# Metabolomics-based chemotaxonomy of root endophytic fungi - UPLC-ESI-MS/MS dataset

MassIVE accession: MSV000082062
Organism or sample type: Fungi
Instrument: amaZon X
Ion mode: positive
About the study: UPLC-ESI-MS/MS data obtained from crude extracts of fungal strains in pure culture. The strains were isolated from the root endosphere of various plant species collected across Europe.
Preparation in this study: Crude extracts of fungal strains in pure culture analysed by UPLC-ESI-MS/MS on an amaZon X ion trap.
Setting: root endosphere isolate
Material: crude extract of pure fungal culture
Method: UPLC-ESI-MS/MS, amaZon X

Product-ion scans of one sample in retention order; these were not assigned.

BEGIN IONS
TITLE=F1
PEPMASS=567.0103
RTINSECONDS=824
296.1295 30
341.3328 74
342.3019 14
387.2433 100
387.7238 63
388.2206 58
388.7270 14
389.1921 6
415.2126 7
507.3067 8
END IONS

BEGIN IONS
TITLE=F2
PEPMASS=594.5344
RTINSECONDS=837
266.0973 10
296.1046 100
297.1701 11
298.1457 14
314.0989 19
540.3308 11
558.3311 76
559.2670 15
576.3165 35
577.3353 11
END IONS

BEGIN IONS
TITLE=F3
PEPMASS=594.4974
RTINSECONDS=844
296.0962 100
297.1373 14
314.0443 13
535.3289 10
540.2897 12
558.3030 49
559.3490 26
576.2712 25
577.2900 39
578.2972 12
END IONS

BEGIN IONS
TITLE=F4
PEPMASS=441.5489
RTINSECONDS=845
189.0834 26
191.1971 23
261.0997 27
345.1868 45
397.2582 40
410.2554 23
422.4416 33
423.3024 100
424.4319 59
425.2269 30
END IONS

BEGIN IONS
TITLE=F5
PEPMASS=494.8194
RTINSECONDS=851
242.2837 10
270.2969 100
271.2728 11
298.3671 12
END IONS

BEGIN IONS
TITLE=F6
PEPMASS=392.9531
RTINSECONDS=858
112.9462 5
148.9968 100
150.0018 13
167.0057 32
260.8285 18
265.1423 5
279.0545 53
280.0551 9
281.1566 30
375.3430 6
END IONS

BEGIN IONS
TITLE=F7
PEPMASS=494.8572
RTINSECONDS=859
242.3037 17
270.2858 100
271.2780 18
283.1297 23
298.3332 20
367.1764 16
475.3699 29
475.5679 20
477.3314 22
478.4437 18
END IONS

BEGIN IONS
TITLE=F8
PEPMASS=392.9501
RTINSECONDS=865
149.0086 100
149.9979 19
166.9738 23
267.1715 13
268.1642 33
269.1947 12
278.9609 30
307.1767 11
323.2379 10
375.3066 17
END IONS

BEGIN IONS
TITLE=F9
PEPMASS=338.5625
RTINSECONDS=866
121.0861 8
135.1331 13
149.1319 10
163.1107 11
205.2010 8
254.2399 8
303.2731 100
304.2909 18
321.3381 94
322.3254 22
END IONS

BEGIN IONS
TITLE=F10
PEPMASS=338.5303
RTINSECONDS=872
121.1049 10
135.1491 11
137.1559 7
149.1438 15
163.1455 10
177.1687 10
303.3129 88
304.3148 15
321.2631 100
322.2889 22
END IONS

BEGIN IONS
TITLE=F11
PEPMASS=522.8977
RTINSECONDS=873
269.1156 9
270.3156 66
285.3345 7
292.0218 7
298.3620 100
300.3527 11
337.1373 7
341.0231 8
478.2347 13
505.4053 22
END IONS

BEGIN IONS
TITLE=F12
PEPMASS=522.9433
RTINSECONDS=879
270.3315 72
271.2404 10
283.1148 15
297.1390 30
298.3597 100
299.2926 23
465.3624 64
476.2600 12
503.2464 13
505.3413 12
END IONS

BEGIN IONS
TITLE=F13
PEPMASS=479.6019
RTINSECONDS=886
197.0735 100
239.0742 11
343.0844 9
366.2046 12
421.4527 10
423.1223 8
435.2513 14
450.2455 10
461.3447 18
463.2493 8
END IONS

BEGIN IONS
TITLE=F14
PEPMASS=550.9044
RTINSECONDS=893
283.1833 5
298.3223 100
299.3719 16
465.2130 15
491.3334 5
533.2179 25
534.2820 4
535.3655 53
END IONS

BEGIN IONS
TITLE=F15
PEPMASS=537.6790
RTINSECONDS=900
197.0976 16
213.0157 7
255.1373 100
256.1334 13
491.3182 6
END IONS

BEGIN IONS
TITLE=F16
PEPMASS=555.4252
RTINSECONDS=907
298.2208 55
406.0568 55
407.9004 41
449.0692 28
493.3352 25
511.2513 100
519.4210 32
521.3445 76
536.2730 26
537.4288 40
END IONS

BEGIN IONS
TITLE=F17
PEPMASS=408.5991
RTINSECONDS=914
226.1317 43
240.1251 37
268.2075 28
350.2701 100
351.2892 38
364.2629 32
366.3068 100
367.2397 27
380.3321 40
390.3089 35
END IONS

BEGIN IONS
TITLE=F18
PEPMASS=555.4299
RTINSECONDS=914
221.0042 31
327.1635 30
347.1451 42
371.1945 40
467.1909 47
511.2968 100
512.2141 41
536.3462 40
538.3539 31
539.3138 42
END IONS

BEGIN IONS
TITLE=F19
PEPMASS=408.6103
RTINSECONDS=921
226.1404 28
240.1820 22
268.1724 28
350.2637 90
351.2171 33
364.2604 31
366.2979 100
367.3389 23
380.2526 35
390.2869 33
END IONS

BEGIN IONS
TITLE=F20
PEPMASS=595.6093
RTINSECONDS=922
255.1553 28
256.1888 6
271.1215 13
313.1667 100
314.1631 15
509.3110 8
577.2567 21
578.2722 7
END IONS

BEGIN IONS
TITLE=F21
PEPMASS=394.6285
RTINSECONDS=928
134.0943 100
135.0434 7
251.0623 5
268.1407 26
269.1346 7
282.1389 8
283.2217 6
322.2596 31
323.2052 29
324.2534 9
END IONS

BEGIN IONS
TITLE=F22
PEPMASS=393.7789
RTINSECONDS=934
199.0764 10
211.1585 9
251.1403 7
265.1168 7
267.1707 18
268.1509 100
269.1358 49
309.1604 7
335.3141 11
375.3193 6
END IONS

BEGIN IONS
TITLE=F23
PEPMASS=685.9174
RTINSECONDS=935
405.1850 44
494.3967 17
515.2975 100
516.3685 13
556.3029 12
599.2880 31
600.2856 39
616.5220 22
643.3343 12
673.3035 17
END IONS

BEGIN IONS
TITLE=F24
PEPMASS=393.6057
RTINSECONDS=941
199.1337 8
211.1216 8
225.1537 6
267.1811 26
268.1706 100
269.1305 44
270.1707 7
309.1711 8
335.2103 16
375.2581 8
END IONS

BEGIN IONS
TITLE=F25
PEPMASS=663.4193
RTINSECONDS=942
405.2014 10
489.3792 27
490.3040 10
495.2421 32
496.2513 19
551.2948 92
552.2982 33
607.3312 100
608.3071 30
END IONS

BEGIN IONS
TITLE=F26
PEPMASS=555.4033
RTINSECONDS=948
234.9984 29
408.1110 56
449.1743 37
493.1685 40
509.3993 35
511.2092 100
514.4286 24
519.5201 39
536.3512 30
537.3354 26
END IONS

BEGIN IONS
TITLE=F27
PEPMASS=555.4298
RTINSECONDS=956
221.9425 28
327.2031 100
371.1141 58
408.0558 59
421.1362 44
511.1821 66
512.1207 39
518.3687 35
537.2250 59
553.2333 43
END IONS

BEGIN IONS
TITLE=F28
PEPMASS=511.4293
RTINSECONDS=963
256.2359 30
283.1213 88
303.1212 40
327.0833 39
395.1776 30
465.2265 29
467.2157 100
468.2070 35
484.3971 31
495.2483 46
END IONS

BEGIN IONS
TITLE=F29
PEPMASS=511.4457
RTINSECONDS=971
283.0595 80
283.2656 22
302.9893 23
327.1876 53
379.1357 22
465.2200 41
467.2318 100
494.4425 23
495.2501 62
509.3828 24
END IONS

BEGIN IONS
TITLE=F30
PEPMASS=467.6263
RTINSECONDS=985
239.0986 100
259.0890 32
283.0685 63
339.1184 34
371.2657 29
403.1325 35
421.3250 73
423.1703 37
449.2559 32
451.3523 75
END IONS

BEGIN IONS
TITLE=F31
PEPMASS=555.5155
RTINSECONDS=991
323.3356 47
352.0206 42
371.1952 100
408.9750 37
423.1413 43
461.3556 56
467.2602 80
493.1875 38
511.2354 67
519.3319 77
END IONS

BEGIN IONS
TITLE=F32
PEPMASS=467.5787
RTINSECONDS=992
198.8785 28
202.8984 29
239.0928 97
259.0896 30
283.0831 100
421.2891 63
423.2380 59
448.4439 28
449.3677 48
451.2623 70
END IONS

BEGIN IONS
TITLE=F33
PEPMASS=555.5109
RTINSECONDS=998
327.0566 34
347.1375 25
351.8657 25
461.2413 29
483.4319 24
491.7723 24
511.2475 100
512.2019 25
537.3425 33
539.3638 44
END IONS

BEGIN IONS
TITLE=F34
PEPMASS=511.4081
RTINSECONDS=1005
283.1281 100
284.1430 49
303.1315 62
327.2252 94
405.2107 59
423.2011 79
467.1812 59
493.3921 49
494.2203 64
495.3036 73
END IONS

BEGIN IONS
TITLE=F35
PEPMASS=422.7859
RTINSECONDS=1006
134.0816 39
148.0900 12
296.1705 6
322.2877 7
336.2640 100
337.2401 40
350.2415 8
351.2574 7
END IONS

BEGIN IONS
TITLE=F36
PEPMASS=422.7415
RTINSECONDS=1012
134.1102 24
148.1322 11
322.2356 7
336.2524 100
337.2577 40
338.2162 5
350.2606 11
351.2915 6
364.2682 4
END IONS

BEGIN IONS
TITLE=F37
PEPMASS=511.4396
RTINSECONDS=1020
256.2535 30
283.1314 65
327.1795 55
449.2252 40
465.3132 100
466.4072 37
467.2102 94
493.3167 43
494.0910 36
495.2549 90
END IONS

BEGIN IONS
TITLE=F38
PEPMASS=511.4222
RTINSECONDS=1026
283.1111 77
284.1313 26
303.1080 27
327.2064 41
464.3063 20
467.1838 100
476.2465 20
492.4138 21
493.2676 40
494.3895 21
END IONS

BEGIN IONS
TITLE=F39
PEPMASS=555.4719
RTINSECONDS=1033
327.1712 58
408.0740 85
409.1164 53
412.2126 51
449.1694 49
509.2715 81
511.1320 100
512.2167 65
537.1080 83
539.2007 48
END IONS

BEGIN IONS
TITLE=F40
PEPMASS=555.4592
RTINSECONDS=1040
408.0758 38
409.0155 30
423.1396 30
467.2089 24
468.2122 39
493.2672 23
511.2094 100
536.5115 33
537.2714 71
538.4474 66
END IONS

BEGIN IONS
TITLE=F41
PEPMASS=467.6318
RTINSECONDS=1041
239.0858 100
259.0813 71
283.1101 97
339.1068 61
355.0281 84
421.3336 89
423.1799 89
449.2638 58
450.5095 45
451.3511 83
END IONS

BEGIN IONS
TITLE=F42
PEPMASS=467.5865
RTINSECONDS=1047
239.0845 100
259.0870 42
283.1251 72
300.2670 27
337.1432 33
355.0244 32
421.2889 85
423.1750 41
449.1440 40
451.3607 80
END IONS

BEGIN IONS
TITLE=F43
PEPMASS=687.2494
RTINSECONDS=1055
355.0074 24
356.0505 19
356.9862 15
429.0216 87
430.0341 100
431.0376 78
432.0227 30
599.2462 16
600.2550 13
683.3960 15
END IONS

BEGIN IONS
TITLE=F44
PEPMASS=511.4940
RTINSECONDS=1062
283.1973 100
303.1144 18
327.1946 42
343.0667 18
381.1188 18
449.1896 29
465.1870 41
467.2017 69
493.3783 26
495.2519 60
END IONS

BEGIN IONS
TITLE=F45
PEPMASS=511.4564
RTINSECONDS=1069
283.1559 28
317.0827 32
327.1375 47
378.3345 32
379.1817 38
423.2290 32
447.2283 33
467.1776 70
493.2346 100
495.3353 32
END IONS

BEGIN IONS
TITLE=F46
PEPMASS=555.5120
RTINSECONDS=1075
270.3379 37
371.3248 50
449.3018 33
467.2651 34
511.2537 100
512.2397 44
533.0265 40
536.4202 82
537.4081 46
539.3299 34
END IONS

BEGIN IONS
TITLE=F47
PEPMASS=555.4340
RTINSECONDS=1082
371.1590 55
449.9906 47
483.9280 51
511.2240 86
530.2408 46
531.4105 73
535.2372 61
536.4016 80
537.4017 71
537.8211 100
END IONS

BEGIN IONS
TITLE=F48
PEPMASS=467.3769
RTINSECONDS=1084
273.0790 49
334.1844 52
444.7808 85
461.3773 54
462.4741 59
463.1723 65
463.9187 51
464.4292 56
465.4239 100
465.7599 51
END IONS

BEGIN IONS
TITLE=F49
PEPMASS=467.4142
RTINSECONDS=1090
355.1442 69
442.7319 70
444.6719 61
447.4507 52
448.3293 68
462.1001 58
463.9653 54
464.2199 55
465.0508 100
465.4545 76
END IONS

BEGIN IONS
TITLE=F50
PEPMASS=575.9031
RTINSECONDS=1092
189.0013 55
239.2278 45
263.2028 63
313.2844 100
319.2037 84
441.2932 38
489.0714 65
539.2983 42
556.4357 61
558.5042 61
END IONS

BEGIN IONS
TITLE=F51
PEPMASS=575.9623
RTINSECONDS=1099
177.0107 66
221.0851 59
263.2069 57
313.2642 100
319.2261 52
489.2068 59
501.4883 58
552.7308 75
559.3345 86
563.6610 52
END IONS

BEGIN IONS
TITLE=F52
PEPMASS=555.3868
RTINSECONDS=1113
338.1840 22
455.2460 54
467.2258 41
491.2194 28
511.2161 100
533.5290 28
536.9827 27
538.0843 23
542.3040 32
546.1230 27
END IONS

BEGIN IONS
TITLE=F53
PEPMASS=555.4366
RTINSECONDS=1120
441.1844 33
449.2257 36
455.1773 43
467.0730 35
495.2429 56
508.0848 36
511.2768 100
533.4639 36
534.8937 29
536.6191 40
END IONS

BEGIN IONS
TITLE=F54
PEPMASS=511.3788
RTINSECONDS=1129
384.9252 57
446.9606 34
467.1730 100
485.7494 32
490.6008 29
491.8795 37
492.1582 30
493.1996 26
494.5467 25
501.7842 29
END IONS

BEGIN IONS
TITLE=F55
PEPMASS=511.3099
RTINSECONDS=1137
322.9542 35
384.9511 75
453.8070 50
464.7657 36
467.1469 100
469.9817 43
473.2451 49
490.9537 36
492.0228 66
493.1769 47
END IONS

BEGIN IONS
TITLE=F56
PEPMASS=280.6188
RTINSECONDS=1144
120.0569 4
148.0472 5
153.0044 10
180.0563 100
181.0039 10
182.0338 11
263.1787 5
END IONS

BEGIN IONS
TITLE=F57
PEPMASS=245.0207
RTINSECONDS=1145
120.0779 100
121.0835 17
125.0333 13
134.9854 12
185.0061 21
186.1183 27
201.1456 17
217.0478 56
224.1470 16
225.0218 16
END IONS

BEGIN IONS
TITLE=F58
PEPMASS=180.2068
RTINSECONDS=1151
139.8963 10
142.9594 53
149.0847 39
150.1151 29
153.0270 25
153.1799 10
158.9596 19
159.9008 100
160.8923 37
161.9588 27
END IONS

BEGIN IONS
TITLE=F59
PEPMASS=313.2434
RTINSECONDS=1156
121.0543 63
123.0629 78
145.0319 72
151.1389 92
165.0564 63
219.2313 75
249.0615 88
257.1923 100
266.7487 48
295.0859 63
END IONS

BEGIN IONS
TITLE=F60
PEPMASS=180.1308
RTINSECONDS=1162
137.9904 13
147.8303 29
148.0987 10
152.9592 13
158.9019 28
159.9110 100
160.9442 23
176.9282 19
177.8945 38
END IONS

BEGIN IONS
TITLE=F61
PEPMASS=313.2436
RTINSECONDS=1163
148.9608 38
150.9593 35
163.0644 80
172.1628 68
181.1469 35
192.0845 47
257.1815 100
283.0219 48
287.0642 39
289.7438 42
END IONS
